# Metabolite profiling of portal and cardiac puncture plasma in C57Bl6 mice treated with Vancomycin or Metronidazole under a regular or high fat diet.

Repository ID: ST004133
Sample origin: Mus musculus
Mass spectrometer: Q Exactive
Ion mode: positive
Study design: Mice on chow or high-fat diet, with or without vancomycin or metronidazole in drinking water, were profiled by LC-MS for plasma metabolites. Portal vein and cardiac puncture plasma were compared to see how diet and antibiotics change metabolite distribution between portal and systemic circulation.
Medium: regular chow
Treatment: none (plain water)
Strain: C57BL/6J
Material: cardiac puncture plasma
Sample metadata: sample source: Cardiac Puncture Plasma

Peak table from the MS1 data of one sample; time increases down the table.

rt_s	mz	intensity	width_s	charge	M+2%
225	263.104	2.0e5	12	-	-
225	314.085	1.7e6	9	1	2
225	208.097	5.1e5	9	-	-
226	129.065	7.5e5	13	-	-
226	185.127	5.0e5	11	1	-
226	275.104	2.4e5	16	-	-
227	123.050	3.0e5	7	-	-
227	313.089	9.8e5	9	-	-
227	172.059	2.3e5	12	-	-
228	238.142	4.1e5	11	-	-
228	209.137	4.9e5	15	-	-
228	86.096	2.2e5	1	-	-
228	227.126	2.0e5	21	-	-
229	123.058	5.2e5	2	-	-
229	250.986	4.0e5	47	-	-
229	160.071	2.5e5	12	-	-
229	248.111	2.1e5	14	1	-
229	162.075	4.2e5	13	-	-
230	173.077	1.8e5	14	-	-
230	190.070	3.9e5	12	-	-
231	168.122	8.6e5	15	1	-
231	132.065	3.4e5	10	-	-
232	90.054	2.2e5	12	-	-
232	302.121	6.4e5	16	-	-
232	230.101	4.0e5	13	-	-
234	89.059	2.6e5	19	-	-
237	498.285	4.1e5	13	1	-
237	480.275	3.7e5	14	1	-
240	139.049	2.0e6	10	-	-
241	121.039	8.6e5	10	-	-
242	146.059	3.9e5	8	-	-
242	267.178	2.8e5	13	-	-
243	462.194	2.2e5	8	1	-
243	201.061	5.5e5	10	1	-
244	107.052	2.5e5	10	-	-
244	136.061	2.1e5	11	-	-
244	199.107	2.9e5	4	-	-
244	171.101	2.5e5	8	-	-
245	212.112	8.6e5	10	-	-
245	316.084	3.6e5	13	-	-
245	111.091	2.3e5	7	-	-
245	717.194	2.3e5	5	1	31
245	219.075	1.1e6	41	1	-
245	163.059	3.1e5	12	-	-
245	202.106	2.4e5	10	-	-
245	153.090	1.9e5	7	-	-
245	297.142	1.8e5	7	-	-
245	130.049	7.6e5	12	1	-
245	146.055	5.7e5	10	-	-
245	147.050	2.7e5	13	-	-
245	178.052	2.7e5	6	-	-
246	116.070	1.2e6	7	1	-
246	194.047	5.9e5	9	-	-
246	133.054	2.3e5	3	-	-
246	616.171	1.2e6	10	-	-
246	189.061	5.6e5	12	-	-
246	670.178	4.5e5	7	-	-
246	214.179	4.5e5	8	-	-
246	697.205	3.6e5	8	-	-
246	190.106	3.0e5	11	-	-
246	221.091	2.7e5	11	-	-
246	652.148	2.4e5	7	1	29
246	679.120	1.8e5	6	1	-
247	667.135	4.9e5	9	-	-
247	195.112	2.9e5	8	-	-
247	327.137	2.3e5	8	-	-
247	133.064	2.6e5	7	-	-
247	669.174	1.2e6	9	-	-
247	231.071	5.1e5	9	-	-
247	617.174	5.1e5	10	-	-
247	369.349	4.3e5	3	1	-
247	104.045	3.6e5	10	-	-
247	188.066	3.5e5	9	-	-
247	171.050	1.8e5	7	-	-
247	671.173	3.5e5	8	-	-
248	135.064	4.2e5	8	-	-
248	133.056	3.7e5	1	-	-
248	141.998	1.9e5	9	-	-
248	698.208	1.8e5	7	-	-
248	141.017	1.7e6	3	-	-
248	133.065	3.9e5	7	-	-
248	203.076	3.8e5	8	-	-
248	188.073	3.3e5	11	-	-
248	73.039	2.9e5	7	-	-
248	232.189	2.8e5	7	-	-
248	225.158	2.7e5	7	-	-
248	128.045	3.3e5	9	-	-
248	664.155	3.1e5	5	1	-
248	480.789	2.1e6	7	1	95
248	476.838	1.2e6	10	-	-
248	498.761	2.0e5	7	-	-
249	717.158	4.2e5	5	1	42
249	155.042	4.9e5	7	-	-
249	178.118	3.3e5	6	-	-
249	141.017	2.3e6	1	-	-
249	134.057	4.6e5	7	-	-
249	176.037	2.7e5	10	-	-
249	501.867	1.8e5	9	-	-
249	267.057	1.8e6	8	-	-
249	478.835	1.0e6	10	-	-
249	478.792	7.3e5	8	-	-
249	484.785	7.1e5	8	1	-
249	503.865	5.0e5	10	-	-
249	86.059	4.7e5	8	-	-
249	510.203	3.6e5	4	-	-
249	295.126	3.5e5	10	1	-
249	297.034	3.4e5	7	-	-
249	202.070	3.1e5	14	-	-
249	228.194	2.5e5	13	-	-
249	496.764	2.4e5	7	-	-
249	441.326	2.3e5	9	2	-
250	147.075	1.3e6	9	-	-
250	279.132	7.9e5	9	1	-
250	116.046	2.6e5	5	-	-
250	206.101	3.1e5	7	-	-
251	194.065	1.3e6	11	-	-
251	505.863	5.0e5	10	-	-
251	474.840	4.6e5	10	-	-
251	283.173	2.6e5	70	-	-
251	366.099	2.3e5	1	-	-
251	342.137	2.0e5	5	-	-
251	287.108	4.1e5	8	1	-
251	162.054	3.7e5	11	-	-
252	184.059	4.6e5	19	-	-
252	177.038	4.9e5	10	-	-
252	282.152	4.3e5	9	-	-
252	218.064	2.7e5	8	-	-
252	121.031	2.7e5	13	-	-
252	389.053	1.9e5	44	-	-
252	310.183	2.1e5	8	-	-
253	159.028	1.2e6	10	-	-
253	158.080	9.8e5	8	1	-
253	499.054	7.0e5	42	-	-
253	501.051	5.3e5	41	-	-
253	144.065	4.9e5	15	-	-
253	133.085	3.3e5	11	-	-
253	176.091	3.1e5	8	-	-
253	231.169	1.9e5	8	-	-
253	204.085	7.1e5	16	1	-
253	495.060	2.0e5	25	-	-
253	113.023	1.8e5	9	-	-
254	497.057	5.8e5	43	-	-
254	503.048	2.8e5	25	-	-
254	85.039	2.2e5	12	-	-
254	130.158	1.1e6	14	-	-
254	448.048	6.8e5	46	-	-
254	442.056	3.9e5	41	-	-
254	164.037	2.2e5	10	-	-
254	142.021	2.3e5	9	-	-
254	395.045	2.1e5	43	-	-
254	714.058	2.0e5	29	-	-
255	217.103	7.6e5	10	1	-
255	470.348	1.9e5	11	-	-
255	90.054	1.6e6	2	-	-
255	216.085	1.4e6	14	-	-
255	86.096	1.9e5	1	-	-
255	212.148	4.7e5	10	-	-
255	248.093	2.9e5	9	1	-
255	314.089	2.5e5	8	-	-
256	298.094	4.8e5	7	-	-
256	155.044	7.4e5	8	-	-
256	196.125	6.5e5	11	-	-
256	179.044	5.3e5	11	-	-
257	209.054	1.9e6	11	1	-
257	246.078	7.9e5	11	-	-
257	374.090	5.5e5	7	-	-
257	198.075	2.8e5	11	-	-
257	286.101	2.1e5	10	-	-
257	446.051	1.2e6	48	-	-
258	168.065	2.2e5	9	-	-
259	169.035	1.1e6	2	-	-
259	285.045	5.6e5	46	-	-
259	287.042	3.8e5	32	-	-
259	713.060	1.9e6	46	-	-
259	338.047	1.7e6	48	-	-
259	711.063	1.5e6	47	-	-
259	715.057	1.5e6	49	-	-
259	340.044	1.4e6	48	-	-
259	444.054	9.7e5	48	-	-
259	336.050	8.8e5	48	-	-
259	709.066	8.8e5	47	1	-
259	717.054	8.4e5	50	-	-
259	138.054	7.0e5	9	-	-
259	342.042	5.9e5	48	-	-
259	177.042	5.9e5	31	-	-
259	186.075	5.9e5	10	-	-
259	179.039	5.6e5	32	-	-
259	391.050	4.2e5	45	-	-
259	393.047	4.2e5	43	-	-
259	283.048	3.8e5	20	-	-
259	719.052	3.6e5	50	-	-
259	450.045	2.9e5	45	-	-
259	280.091	2.4e5	7	-	-
259	181.036	1.9e5	30	-	-
259	154.060	4.3e5	10	-	-
259	707.069	2.2e5	30	-	-
259	552.057	2.2e5	27	-	-
260	173.066	1.1e6	2	-	-
260	286.074	7.5e5	8	-	-
261	100.075	7.0e5	7	-	-
261	169.035	1.4e6	4	-	-
262	118.086	4.1e5	5	1	-
263	127.111	7.2e5	13	1	-
263	492.361	2.4e5	8	2	-
263	463.340	2.1e5	10	1	-
263	712.061	2.1e5	29	-	-
263	553.055	1.8e5	21	-	-
263	153.040	1.2e6	9	-	-
263	285.081	6.7e5	9	1	-
263	253.163	2.0e5	8	1	-
264	130.060	1.8e6	3	-	-
264	130.158	1.4e6	7	-	-
264	302.068	5.5e5	11	-	-
265	130.060	1.8e6	2	1	-
265	113.034	4.0e5	7	-	-
265	263.101	3.4e5	12	-	-
265	87.055	1.9e5	7	-	-
266	554.053	1.8e5	29	-	-
267	139.049	6.2e5	1	-	-
267	274.120	4.8e5	6	1	-
268	102.066	1.5e6	7	1	-
268	93.036	2.3e6	6	1	4
268	79.021	4.2e5	79	-	-
268	121.071	2.4e6	5	1	-
268	130.158	1.6e6	4	-	-
268	474.203	6.1e5	4	1	-
269	214.154	2.1e5	5	-	-
269	130.158	1.7e6	1	-	-
270	280.091	4.7e5	5	1	-
270	79.021	4.1e5	3	-	-
271	376.121	1.9e5	9	1	-
271	550.625	2.2e5	4	1	-
272	130.158	2.2e6	2	-	-
272	342.137	3.1e5	1	-	-
273	164.037	2.9e5	8	-	-
273	188.091	2.4e5	11	1	-
273	514.373	1.9e5	9	-	-
273	182.080	1.8e5	5	-	-
274	485.352	1.9e5	9	-	-
274	144.981	3.6e5	27	1	-
275	180.064	6.8e5	6	1	-
275	140.106	5.3e5	11	-	-
275	79.021	4.2e5	4	-	-
275	130.158	2.3e6	4	-	-
275	130.049	1.6e6	5	-	-
276	342.136	1.5e6	1	1	-
276	162.075	1.4e6	1	1	-
276	146.979	2.3e5	25	-	-
276	158.044	6.6e5	7	1	-
276	222.015	2.6e5	9	1	-
276	176.054	1.7e6	7	1	-
277	158.026	1.1e6	11	-	-
277	190.070	2.1e6	10	-	-
277	130.049	1.7e6	6	1	-
277	220.018	7.4e5	8	-	-
277	134.044	7.3e5	7	1	-
277	170.044	2.6e5	9	-	-
278	342.137	6.8e5	1	-	-
278	79.021	4.4e5	2	-	-
278	188.054	3.5e5	10	-	-
278	172.059	5.4e5	9	1	-
278	148.059	2.5e5	9	-	-
278	233.040	2.0e5	8	-	-
278	706.145	2.0e5	5	1	-
278	332.328	9.5e5	7	1	-
278	262.072	3.0e5	9	1	-
278	275.067	2.7e5	6	-	-
279	285.088	4.7e5	6	1	6
279	228.106	2.7e5	10	-	-
279	304.297	1.7e6	7	1	3
279	261.088	3.8e5	7	-	-
279	118.049	2.6e5	5	-	-
279	122.096	2.3e5	9	-	-
279	204.085	1.8e5	5	-	-
279	262.178	5.5e5	18	-	-
279	276.072	3.1e5	9	-	-
279	260.163	1.9e5	2	-	-
279	186.220	4.2e5	7	1	-
280	180.085	9.9e5	10	1	-
280	342.137	6.6e5	1	-	-
280	385.270	3.1e5	3	1	-
280	261.129	2.8e5	6	-	-
280	228.267	2.3e5	7	-	-
280	131.069	2.1e5	3	-	-
280	198.042	1.0e6	2	1	-
280	83.060	8.3e5	11	1	-
280	102.127	6.4e5	13	-	-
280	282.277	3.9e5	2	1	-
280	210.096	3.4e5	9	-	-
280	175.998	2.1e5	2	-	-
280	464.279	2.0e5	2	1	-
280	256.062	1.8e5	2	-	-
280	154.016	1.3e6	2	1	5
280	226.036	8.9e5	2	1	-
280	302.068	8.9e5	11	1	6
280	145.049	6.5e5	11	1	-
280	80.020	6.3e5	1	-	-
280	127.038	6.1e5	13	-	-
280	184.026	4.5e5	2	-	-
280	337.271	3.2e5	2	1	-
280	214.037	3.1e5	2	-	-
280	301.072	2.5e5	10	-	-
280	240.070	2.5e5	2	-	-
280	480.274	2.4e5	2	1	-
280	171.042	2.3e5	2	-	-
280	208.026	2.2e5	2	-	-
280	339.286	2.1e5	2	1	-
280	190.013	2.1e5	2	-	-
280	533.322	2.0e5	2	1	-
280	85.028	8.1e5	10	-	-
280	120.047	5.0e5	1	-	-
280	97.028	3.7e5	10	-	-
280	180.031	2.9e5	2	-	-
280	172.096	2.2e5	6	-	-
281	386.143	1.9e5	3	-	-
281	377.142	2.7e5	3	-	-
281	137.045	3.1e5	7	-	-
282	253.126	1.8e5	3	-	-
282	414.174	1.9e5	1	-	-
282	240.179	7.2e5	2	-	-
282	330.099	3.4e5	1	-	-
282	284.204	6.6e5	2	-	-
283	163.059	5.8e5	2	-	-
283	259.073	1.4e6	6	-	-
283	256.173	1.1e6	5	-	-
283	139.053	1.0e6	3	-	-
283	322.140	6.9e5	4	-	-
283	697.202	1.1e6	3	-	-
283	83.015	3.7e5	2	-	-
283	159.990	6.1e5	2	-	-
284	159.932	2.7e5	2	-	-
284	162.075	1.0e6	3	-	-
284	533.231	3.5e5	2	-	-
285	233.061	1.0e6	2	-	-
285	284.204	9.1e5	4	-	-
285	639.968	5.4e5	2	-	-
286	159.992	1.0e6	3	-	-
286	291.103	4.2e5	5	-	-
286	616.169	8.4e5	4	-	-
286	218.047	1.2e6	1	-	-
286	130.060	5.5e5	2	-	-
286	77.528	4.7e5	2	-	-
286	160.050	4.5e5	4	-	-
286	150.054	4.5e5	2	-	-
287	159.933	3.6e5	3	-	-
287	408.271	4.7e5	3	-	-
287	160.033	1.3e6	5	-	-
287	159.038	1.6e6	5	-	-
287	158.041	6.5e5	8	-	-
288	130.158	1.5e6	2	-	-
288	161.026	8.6e5	2	-	-
288	159.064	5.0e5	5	-	-
288	157.028	2.0e6	5	-	-
288	101.003	1.8e6	5	-	-
288	159.993	9.9e5	3	-	-
288	168.064	1.1e6	2	-	-
288	391.098	1.1e6	1	-	-
288	159.995	8.7e5	2	-	-
288	83.015	6.1e5	3	-	-
289	139.053	3.8e5	7	-	-
289	300.199	3.7e5	2	-	-
290	160.052	3.8e5	7	-	-
290	151.061	3.6e5	2	-	-
291	639.984	6.0e5	2	-	-
291	79.039	1.1e6	3	-	-
291	79.003	9.6e5	3	-	-
291	408.279	2.8e5	2	-	-
292	198.184	3.5e5	4	-	-
293	151.061	3.1e5	2	-	-
293	150.054	2.9e5	1	-	-
293	175.001	7.8e5	3	-	-
293	694.182	2.5e5	2	-	-
293	273.082	1.1e6	3	-	-
293	386.143	2.8e5	4	-	-
293	215.058	2.1e5	2	-	-
294	387.064	1.1e6	4	-	-
294	335.003	5.3e5	3	-	-
295	383.113	7.2e5	7	-	-
295	366.098	7.1e5	2	-	-
295	138.042	2.4e6	9	-	-
295	639.973	3.4e5	3	-	-
295	160.024	2.1e5	2	-	-
296	391.098	8.2e5	5	-	-
296	200.100	4.9e5	2	-	-
296	83.016	3.6e5	1	-	-
296	137.040	1.1e6	4	-	-
297	204.085	1.8e5	1	-	-
297	163.059	1.6e6	10	-	-
297	533.322	4.8e5	2	-	-
297	146.052	3.0e5	4	-	-
297	199.099	1.8e6	7	-	-
297	219.025	5.7e5	1	-	-
297	127.038	1.4e6	10	-	-
297	162.075	1.3e6	8	-	-
297	136.038	5.0e5	1	-	-
298	290.073	2.7e5	4	-	-
298	270.083	3.0e5	6	-	-
298	244.077	1.4e6	5	1	-
298	137.040	9.4e5	6	-	-
298	365.102	4.5e5	1	-	-
